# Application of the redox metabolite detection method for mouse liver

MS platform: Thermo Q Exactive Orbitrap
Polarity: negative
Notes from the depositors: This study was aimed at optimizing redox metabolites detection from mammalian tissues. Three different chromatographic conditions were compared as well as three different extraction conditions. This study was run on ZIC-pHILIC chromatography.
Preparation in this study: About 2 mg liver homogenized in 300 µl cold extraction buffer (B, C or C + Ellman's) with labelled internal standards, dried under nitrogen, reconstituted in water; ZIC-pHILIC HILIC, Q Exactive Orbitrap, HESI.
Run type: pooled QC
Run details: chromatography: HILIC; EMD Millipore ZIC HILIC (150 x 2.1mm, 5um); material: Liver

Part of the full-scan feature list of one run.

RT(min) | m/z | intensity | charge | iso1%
19.76 | 355.880 | 3.7e4 | - | -
19.76 | 80.012 | 2.5e4 | - | -
19.76 | 230.936 | 2.0e4 | - | -
19.76 | 246.942 | 1.9e4 | - | -
19.76 | 424.854 | 1.7e4 | - | -
19.76 | 464.991 | 1.7e4 | - | -
19.76 | 166.015 | 1.7e4 | - | -
19.76 | 108.046 | 1.6e4 | - | -
19.79 | 175.025 | 1.3e5 | - | -
19.79 | 364.991 | 8.0e4 | - | -
19.79 | 306.986 | 7.4e4 | - | -
19.79 | 500.815 | 4.7e4 | - | -
19.79 | 257.982 | 3.1e4 | - | -
19.79 | 606.780 | 2.9e4 | - | -
19.79 | 340.909 | 2.6e4 | - | -
19.79 | 503.824 | 2.4e4 | - | -
19.79 | 556.806 | 2.4e4 | - | -
19.79 | 540.807 | 2.3e4 | - | -
19.79 | 416.948 | 2.3e4 | - | -
19.79 | 145.014 | 2.2e4 | - | -
19.79 | 409.868 | 2.2e4 | - | -
19.79 | 198.990 | 1.7e4 | - | -
19.79 | 280.942 | 1.6e4 | - | -
19.81 | 652.791 | 1.6e4 | - | -
19.81 | 311.891 | 7.4e4 | - | -
19.81 | 240.950 | 3.3e4 | - | -
19.81 | 134.047 | 3.0e4 | - | -
19.81 | 139.077 | 1.8e4 | - | -
19.81 | 368.385 | 1.6e4 | - | -
19.84 | 117.019 | 1.3e5 | - | -
19.84 | 397.860 | 5.6e4 | - | -
19.84 | 408.856 | 4.0e4 | - | -
19.84 | 523.820 | 3.0e4 | - | -
19.84 | 140.035 | 2.2e4 | - | -
19.84 | 402.873 | 1.8e4 | - | -
19.84 | 300.894 | 1.7e4 | - | -
19.84 | 204.971 | 1.7e4 | - | -
19.84 | 94.030 | 1.6e4 | - | -
19.84 | 449.832 | 1.6e4 | - | -
19.86 | 268.924 | 1.2e5 | - | -
19.86 | 506.832 | 1.2e5 | - | -
19.86 | 266.929 | 6.9e4 | - | -
19.86 | 372.894 | 5.7e4 | - | -
19.86 | 134.986 | 5.1e4 | - | -
19.86 | 101.981 | 3.0e4 | - | -
19.86 | 93.019 | 2.6e4 | - | -
19.86 | 96.988 | 2.5e4 | - | -
19.86 | 358.881 | 2.2e4 | - | -
19.86 | 488.829 | 2.0e4 | - | -
19.86 | 308.883 | 1.8e4 | - | -
19.89 | 401.872 | 3.0e4 | - | -
19.89 | 391.867 | 2.2e4 | - | -
19.89 | 375.870 | 2.0e4 | - | -
19.89 | 145.087 | 1.7e4 | - | -
19.89 | 163.077 | 1.6e4 | - | -
19.91 | 134.047 | 2.9e4 | - | -
19.94 | 96.977 | 4.1e4 | - | -
19.94 | 123.056 | 2.3e4 | - | -
19.94 | 173.118 | 1.8e4 | - | -
19.94 | 223.134 | 1.8e4 | - | -
19.96 | 234.945 | 5.2e4 | - | -
19.96 | 562.800 | 2.4e4 | - | -
19.96 | 628.773 | 1.9e4 | - | -
19.96 | 127.015 | 1.9e4 | - | -
19.96 | 461.840 | 1.8e4 | - | -
19.96 | 108.046 | 1.7e4 | - | -
19.96 | 425.843 | 1.6e4 | - | -
19.98 | 522.806 | 3.0e4 | - | -
19.99 | 241.144 | 2.6e4 | - | -
19.99 | 352.865 | 2.4e4 | - | -
19.99 | 376.861 | 2.3e4 | - | -
19.99 | 405.847 | 2.2e4 | - | -
19.99 | 312.172 | 1.9e4 | - | -
19.99 | 363.861 | 1.8e4 | - | -
19.99 | 458.829 | 1.6e4 | - | -
20.01 | 364.991 | 4.4e4 | - | -
20.01 | 456.835 | 4.5e4 | - | -
20.01 | 306.985 | 3.4e4 | - | -
20.01 | 257.982 | 2.5e4 | - | -
20.01 | 416.947 | 2.1e4 | - | -
20.04 | 116.960 | 1.2e5 | - | -
20.04 | 416.842 | 1.0e5 | - | -
20.04 | 140.966 | 2.3e4 | - | -
20.04 | 195.906 | 2.2e4 | - | -
20.04 | 83.014 | 1.9e4 | - | -
20.04 | 156.908 | 1.8e4 | - | -
20.04 | 92.025 | 1.6e4 | - | -
20.06 | 450.817 | 2.6e4 | - | -
20.06 | 255.901 | 1.9e4 | - | -
20.06 | 123.009 | 1.7e4 | - | -
20.09 | 350.870 | 1.2e5 | - | -
20.09 | 538.780 | 3.2e4 | - | -
20.09 | 134.047 | 3.0e4 | - | -
20.09 | 424.829 | 2.3e4 | - | -
20.09 | 372.860 | 2.1e4 | - | -
20.09 | 297.153 | 2.0e4 | - | -
20.09 | 187.061 | 1.8e4 | - | -
20.09 | 197.155 | 1.7e4 | - | -
20.09 | 145.087 | 1.7e4 | - | -
20.11 | 265.148 | 1.0e5 | - | -
20.11 | 364.991 | 8.3e4 | - | -
20.11 | 306.985 | 5.1e4 | - | -
20.11 | 124.007 | 2.5e4 | - | -
20.11 | 257.981 | 2.2e4 | - | -
20.11 | 165.031 | 2.2e4 | - | -
20.11 | 123.902 | 2.0e4 | - | -
20.11 | 516.788 | 1.9e4 | - | -
20.11 | 416.947 | 1.8e4 | - | -
20.13 | 432.816 | 6.3e4 | - | -
20.13 | 410.825 | 3.2e4 | - | -
20.14 | 472.809 | 3.1e4 | - | -
20.14 | 169.098 | 1.7e4 | - | -
20.14 | 207.139 | 1.6e4 | - | -
20.16 | 278.881 | 2.7e4 | - | -
20.16 | 220.147 | 3.4e4 | - | -
20.16 | 466.791 | 2.2e4 | - | -
20.16 | 277.145 | 1.9e4 | - | -
20.16 | 532.762 | 1.6e4 | - | -
20.16 | 105.989 | 1.6e4 | - | -
20.19 | 96.978 | 4.5e4 | - | -
20.19 | 344.853 | 3.8e4 | - | -
20.19 | 392.834 | 2.1e4 | - | -
20.19 | 246.904 | 1.9e4 | - | -
20.19 | 554.755 | 1.6e4 | - | -
20.19 | 126.056 | 1.6e4 | - | -
20.21 | 134.047 | 2.7e4 | - | -
20.21 | 322.896 | 2.3e4 | - | -
20.21 | 125.097 | 2.2e4 | - | -
20.21 | 328.850 | 2.0e4 | - | -
20.21 | 322.872 | 1.7e4 | - | -
20.21 | 404.842 | 1.6e4 | - | -
20.21 | 141.056 | 1.6e4 | - | -
20.24 | 222.924 | 3.1e4 | - | -
20.24 | 221.118 | 1.7e4 | - | -
20.24 | 163.113 | 1.7e4 | - | -
20.26 | 426.799 | 3.1e4 | - | -
20.26 | 488.782 | 2.1e4 | - | -
20.26 | 366.844 | 7.4e4 | - | -
20.29 | 360.827 | 3.7e4 | - | -
20.29 | 153.031 | 2.1e4 | - | -
20.29 | 173.118 | 1.9e4 | - | -
20.29 | 506.753 | 1.7e4 | - | -
20.29 | 548.737 | 1.6e4 | - | -
20.32 | 212.075 | 2.2e4 | - | -
20.32 | 304.870 | 1.9e4 | - | -
20.32 | 482.764 | 1.8e4 | - | -
20.32 | 236.174 | 1.8e4 | - | -
20.32 | 570.729 | 1.7e4 | - | -
20.34 | 134.047 | 3.6e4 | - | -
20.34 | 221.182 | 3.1e4 | - | -
20.34 | 133.066 | 2.0e4 | - | -
20.34 | 162.982 | 1.6e4 | - | -
20.37 | 364.991 | 5.9e4 | - | -
20.37 | 306.985 | 3.3e4 | - | -
20.37 | 504.756 | 3.1e4 | - | -
20.37 | 257.982 | 2.6e4 | - | -
20.37 | 96.985 | 1.7e4 | - | -
20.37 | 135.945 | 1.6e4 | - | -
20.39 | 382.818 | 8.3e4 | - | -
20.39 | 448.790 | 5.5e4 | - | -
20.39 | 262.878 | 3.5e4 | - | -
20.39 | 151.077 | 2.1e4 | - | -
20.39 | 114.952 | 1.7e4 | - | -
20.42 | 139.976 | 5.4e4 | - | -
20.42 | 344.824 | 3.4e4 | - | -
20.42 | 442.772 | 2.8e4 | - | -
20.42 | 384.816 | 2.0e4 | - | -
20.44 | 93.018 | 1.8e4 | - | -
20.44 | 416.764 | 1.7e4 | - | -
20.46 | 466.762 | 2.0e4 | - | -
20.47 | 222.885 | 6.8e4 | - | -
20.47 | 96.977 | 4.7e4 | - | -
20.47 | 278.852 | 4.0e4 | - | -
20.47 | 400.790 | 2.5e4 | - | -
20.47 | 156.940 | 2.1e4 | - | -
20.47 | 586.703 | 2.0e4 | - | -
20.49 | 342.826 | 1.4e5 | - | -
20.49 | 298.877 | 3.3e4 | - | -
20.52 | 175.025 | 8.7e4 | - | -
20.52 | 364.991 | 7.9e4 | - | -
20.52 | 306.985 | 5.9e4 | - | -
20.52 | 292.828 | 5.3e4 | - | -
20.52 | 254.863 | 4.4e4 | - | -
20.52 | 134.047 | 3.1e4 | - | -
20.52 | 257.982 | 2.9e4 | - | -
20.54 | 374.774 | 2.1e4 | - | -
20.54 | 95.986 | 7.8e4 | - | -
20.54 | 198.905 | 5.8e4 | - | -
20.54 | 238.859 | 5.5e4 | - | -
20.54 | 96.977 | 5.1e4 | - | -
20.54 | 414.766 | 4.7e4 | - | -
20.54 | 480.738 | 4.6e4 | - | -
20.54 | 360.798 | 3.5e4 | - | -
20.54 | 162.948 | 2.1e4 | - | -
20.54 | 168.013 | 2.1e4 | - | -
20.54 | 602.677 | 2.1e4 | - | -
20.54 | 211.134 | 2.0e4 | - | -
20.54 | 338.870 | 1.8e4 | - | -
20.54 | 125.097 | 1.6e4 | - | -
20.57 | 358.800 | 1.1e5 | - | -
20.57 | 398.792 | 7.9e4 | - | -
20.57 | 336.818 | 2.1e4 | - | -
20.57 | 458.746 | 2.1e4 | - | -
20.57 | 496.711 | 2.0e4 | - | -
20.57 | 140.940 | 1.7e4 | - | -
20.57 | 536.704 | 1.6e4 | - | -
20.59 | 216.916 | 2.9e4 | - | -
20.59 | 187.061 | 1.8e4 | - | -
20.59 | 117.963 | 1.8e4 | - | -
20.62 | 364.991 | 6.5e4 | - | -
20.62 | 464.764 | 6.0e4 | - | -
20.62 | 306.985 | 5.7e4 | - | -
20.62 | 396.960 | 4.3e4 | - | -
20.62 | 257.982 | 3.0e4 | - | -
20.62 | 236.105 | 1.6e4 | - | -
20.64 | 416.764 | 1.7e4 | - | -
20.64 | 118.958 | 7.6e4 | - | -
20.64 | 279.233 | 7.5e4 | 1 | 28
20.64 | 154.916 | 5.5e4 | - | -
20.64 | 282.252 | 3.4e4 | - | -
20.64 | 320.844 | 3.2e4 | - | -
20.64 | 228.205 | 3.0e4 | - | -
20.64 | 520.730 | 2.2e4 | - | -
20.64 | 130.087 | 2.0e4 | - | -
20.64 | 482.736 | 1.9e4 | - | -
20.67 | 320.835 | 2.4e4 | - | -
20.67 | 74.968 | 2.4e4 | - | -
20.67 | 238.898 | 1.7e4 | - | -
20.67 | 227.129 | 1.7e4 | - | -
20.67 | 163.077 | 1.7e4 | - | -
20.67 | 298.047 | 1.6e4 | - | -
20.67 | 314.851 | 1.6e4 | - | -
20.69 | 173.118 | 2.0e4 | - | -
20.69 | 199.134 | 1.7e4 | - | -
20.72 | 395.969 | 8.4e4 | - | -
20.72 | 306.985 | 5.3e4 | - | -
20.72 | 376.801 | 2.8e4 | - | -
20.72 | 223.077 | 2.5e4 | - | -
20.72 | 213.150 | 2.0e4 | - | -
20.72 | 432.921 | 1.9e4 | - | -
20.72 | 207.139 | 1.9e4 | - | -
20.74 | 134.047 | 3.4e4 | - | -
20.74 | 117.955 | 2.5e4 | - | -
20.74 | 107.934 | 2.2e4 | - | -
20.74 | 265.164 | 2.1e4 | - | -
20.77 | 249.171 | 2.2e4 | - | -
20.77 | 165.031 | 2.2e4 | - | -
20.77 | 83.014 | 1.7e4 | - | -
20.79 | 338.845 | 2.1e4 | - | -
20.79 | 113.036 | 2.1e4 | - | -
20.79 | 160.062 | 1.8e4 | - | -
20.79 | 139.077 | 1.6e4 | - | -
20.79 | 398.838 | 1.6e4 | - | -
20.82 | 426.798 | 3.3e4 | - | -
20.82 | 570.728 | 2.1e4 | - | -
20.84 | 364.991 | 5.0e4 | - | -
20.84 | 257.982 | 4.0e4 | - | -
20.87 | 134.047 | 2.9e4 | - | -
20.89 | 213.143 | 1.8e4 | - | -
20.89 | 466.790 | 1.6e4 | - | -
